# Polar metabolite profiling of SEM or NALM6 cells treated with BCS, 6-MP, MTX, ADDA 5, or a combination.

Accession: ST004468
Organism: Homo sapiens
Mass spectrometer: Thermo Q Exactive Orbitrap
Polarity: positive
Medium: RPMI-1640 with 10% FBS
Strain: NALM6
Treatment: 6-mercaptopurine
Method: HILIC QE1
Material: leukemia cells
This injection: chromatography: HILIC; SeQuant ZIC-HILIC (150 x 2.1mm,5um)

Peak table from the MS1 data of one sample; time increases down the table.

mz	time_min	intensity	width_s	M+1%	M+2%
138.102	0.46	6.5e4	27	-	-
88.050	0.49	9.2e4	15	-	-
131.081	0.49	6.7e4	21	-	-
130.061	0.49	5.9e4	16	-	-
124.049	0.51	4.0e5	6	-	-
110.071	0.51	7.2e4	16	-	-
162.055	0.51	6.3e4	19	-	-
156.029	0.51	4.9e4	10	-	-
148.050	0.51	4.1e4	10	-	-
773.536	0.54	2.3e5	15	49	-
195.135	0.54	1.5e5	51	-	-
181.990	0.54	1.5e5	33	-	-
765.574	0.54	1.4e5	12	-	-
525.280	0.54	1.2e5	21	-	-
104.107	0.54	1.2e5	16	-	-
451.258	0.54	9.2e4	39	-	-
80.165	0.54	6.9e4	39	-	-
282.115	0.54	6.9e4	15	-	-
206.066	0.54	5.8e4	18	-	-
113.034	0.54	5.2e4	13	-	-
96.068	0.56	8.3e4	10	-	-
79.021	0.56	7.0e4	34	-	-
396.162	0.56	6.7e4	6	-	-
227.175	0.56	4.8e4	21	-	-
425.409	0.56	4.2e4	21	-	-
121.063	0.59	1.2e5	28	-	-
98.075	0.59	1.2e5	28	-	-
146.056	0.59	6.8e4	18	-	-
89.079	0.59	5.6e4	12	-	-
178.049	0.59	5.2e4	25	-	-
445.977	0.59	5.1e4	13	-	-
126.055	0.61	6.9e4	51	-	-
123.091	0.61	5.4e4	12	-	-
98.067	0.64	8.2e4	12	-	-
125.781	0.64	7.3e4	15	-	-
141.089	0.64	6.4e4	25	-	-
128.071	0.64	5.6e4	18	-	-
112.050	0.66	5.7e5	34	-	-
101.071	0.66	5.4e5	34	-	-
177.065	0.66	1.1e5	82	-	-
144.076	0.66	9.1e4	16	-	-
98.097	0.66	5.9e4	16	-	-
165.029	0.66	5.6e4	32	-	-
115.087	0.66	5.1e4	25	-	-
161.070	0.69	7.4e4	45	-	-
205.191	0.69	4.0e4	9	-	-
71.060	0.71	9.3e4	34	-	-
161.107	0.71	4.7e4	12	-	-
156.076	0.74	4.0e5	13	-	-
181.108	0.74	1.6e5	19	-	-
165.077	0.74	1.0e5	28	-	-
116.081	0.74	1.0e5	9	-	-
97.063	0.74	1.0e5	30	-	-
154.097	0.74	9.9e4	19	-	-
109.063	0.74	9.2e4	46	-	-
179.045	0.74	8.7e4	34	-	-
170.096	0.74	5.8e4	39	-	-
143.081	0.74	4.8e4	24	-	-
387.166	0.74	4.2e4	12	-	-
117.138	0.76	7.1e4	31	-	-
165.065	0.76	6.6e4	12	-	-
256.263	0.76	5.9e4	16	-	-
80.166	0.79	7.8e4	37	-	-
146.056	0.79	7.2e4	34	-	-
91.724	0.79	6.6e4	10	-	-
82.048	0.79	6.5e4	24	-	-
273.167	0.79	6.2e4	10	-	-
124.049	0.81	5.5e5	18	-	-
124.098	0.81	2.1e5	47	-	-
124.066	0.81	1.0e5	32	-	-
123.898	0.81	7.7e4	27	-	-
122.426	0.81	6.3e4	15	-	-
105.045	0.81	6.2e4	21	-	-
113.034	0.81	5.4e4	41	-	-
90.055	0.81	4.4e4	26	-	-
171.145	0.86	6.5e4	14	-	-
123.100	0.86	5.3e4	9	-	-
139.098	0.89	7.7e4	56	-	-
477.166	0.89	6.0e4	7	-	-
338.341	0.89	5.5e4	12	-	-
124.080	0.91	7.3e5	9	-	-
396.162	0.94	9.3e4	17	-	-
427.166	0.94	9.3e4	7	-	-
538.194	0.94	8.6e4	6	-	-
179.060	0.94	7.7e4	20	-	-
162.055	0.94	7.6e4	25	-	-
91.724	0.94	7.0e4	41	-	-
219.174	0.94	5.2e4	9	-	-
124.039	0.98	1.0e5	46	-	-
124.021	0.98	7.1e4	24	-	-
166.049	0.98	4.9e4	20	-	-
141.029	1.01	7.8e4	11	-	-
143.081	1.01	7.6e4	11	-	-
171.087	1.01	7.0e4	17	-	-
129.065	1.01	6.8e4	10	-	-
174.087	1.01	6.5e4	19	-	-
162.066	1.01	6.3e4	14	-	-
357.170	1.01	4.9e4	11	-	-
155.092	1.04	7.4e5	91	-	-
152.034	1.04	1.8e5	43	-	-
152.016	1.04	1.8e5	56	-	-
154.080	1.04	1.6e5	18	-	-
151.050	1.04	1.3e5	29	-	-
154.061	1.04	1.2e5	17	-	-
137.065	1.04	8.8e4	12	-	-
161.096	1.04	8.3e4	18	-	-
165.065	1.04	8.2e4	19	-	-
160.901	1.04	8.1e4	13	-	-
198.185	1.04	8.1e4	59	-	-
193.060	1.04	8.0e4	84	-	-
139.086	1.04	7.8e4	10	-	-
136.075	1.04	7.8e4	54	-	-
205.085	1.04	7.4e4	19	-	-
209.153	1.04	6.9e4	15	-	-
166.013	1.04	6.6e4	21	-	-
148.087	1.04	6.6e4	46	-	-
237.169	1.04	5.9e4	11	-	-
186.148	1.04	5.7e4	14	-	-
363.160	1.04	5.1e4	10	-	-
161.107	1.04	5.0e4	8	-	-
159.076	1.04	4.8e4	13	-	-
248.091	1.04	4.7e4	13	-	-
168.096	1.04	4.3e4	15	-	-
82.052	1.06	5.3e5	14	-	-
181.990	1.06	1.4e5	16	-	-
279.101	1.06	7.2e4	55	-	-
142.049	1.06	7.0e4	24	-	-
526.283	1.06	6.5e4	15	-	-
178.050	1.06	6.1e4	18	-	-
167.106	1.06	5.7e4	16	-	-
195.076	1.06	5.5e4	11	-	-
72.044	1.06	5.2e4	14	-	-
108.055	1.06	4.7e4	31	-	-
202.143	1.06	4.0e4	11	-	-
74.060	1.09	2.3e5	56	-	-
99.068	1.09	1.7e5	40	-	-
549.230	1.09	9.9e4	49	-	-
445.382	1.09	7.7e4	39	-	-
98.067	1.09	6.1e4	19	-	-
127.086	1.09	5.7e4	23	-	-
96.055	1.12	8.7e4	27	-	-
201.086	1.12	8.6e4	36	-	-
168.076	1.12	8.6e4	14	-	-
183.087	1.12	8.3e4	14	-	-
100.050	1.12	8.2e4	38	-	-
354.986	1.12	7.8e4	11	-	-
451.258	1.12	5.2e4	11	-	-
462.208	1.12	4.7e4	15	-	-
98.074	1.15	1.1e5	28	-	-
98.047	1.15	1.0e5	17	-	-
339.160	1.15	5.8e4	22	-	-
169.060	1.15	5.6e4	32	-	-
123.091	1.15	5.5e4	17	-	-
242.174	1.15	5.2e4	20	-	-
425.286	1.15	5.2e4	34	-	-
438.220	1.17	4.0e5	52	-	-
535.175	1.17	1.0e5	66	-	-
525.280	1.17	8.5e4	24	-	-
457.289	1.17	8.1e4	26	-	-
219.174	1.17	7.9e4	13	-	-
151.097	1.17	7.5e4	31	-	-
130.159	1.17	7.4e4	13	-	-
270.242	1.17	6.7e4	13	-	-
278.247	1.17	6.6e4	20	-	-
789.618	1.17	5.9e4	16	-	-
152.070	1.20	7.4e4	80	-	-
73.040	1.20	6.3e4	28	-	-
462.360	1.23	1.0e5	44	-	-
90.055	1.25	8.5e4	10	-	-
121.028	1.25	5.0e4	18	-	-
84.044	1.28	1.5e5	21	-	-
104.107	1.28	1.1e5	32	-	-
427.166	1.28	9.5e4	26	-	-
142.086	1.28	7.0e4	11	-	-
139.017	1.28	7.0e4	13	-	-
166.013	1.28	6.5e4	20	-	-
101.066	1.28	5.4e4	13	-	-
115.086	1.28	4.5e4	15	-	-
388.253	1.28	3.9e4	13	-	-
126.093	1.31	7.1e5	37	-	-
84.055	1.31	1.7e5	21	-	-
96.068	1.31	1.5e5	27	-	-
121.063	1.31	1.4e5	31	-	-
167.045	1.31	1.3e5	47	-	-
72.044	1.31	9.9e4	11	-	-
133.079	1.31	9.2e4	11	-	-
97.063	1.31	9.2e4	24	-	-
88.050	1.31	8.1e4	49	-	-
302.246	1.31	7.2e4	18	-	-
171.076	1.31	7.0e4	39	-	-
358.183	1.34	9.4e4	37	-	-
372.237	1.34	9.3e4	31	-	-
250.177	1.34	8.1e4	54	-	-
445.382	1.34	6.8e4	31	-	-
183.149	1.34	6.3e4	10	-	-
399.346	1.34	6.1e4	8	-	-
141.029	1.36	5.9e4	10	-	-
255.111	1.36	5.1e4	18	-	-
344.227	1.36	4.6e4	11	-	-
125.092	1.39	4.0e5	10	-	-
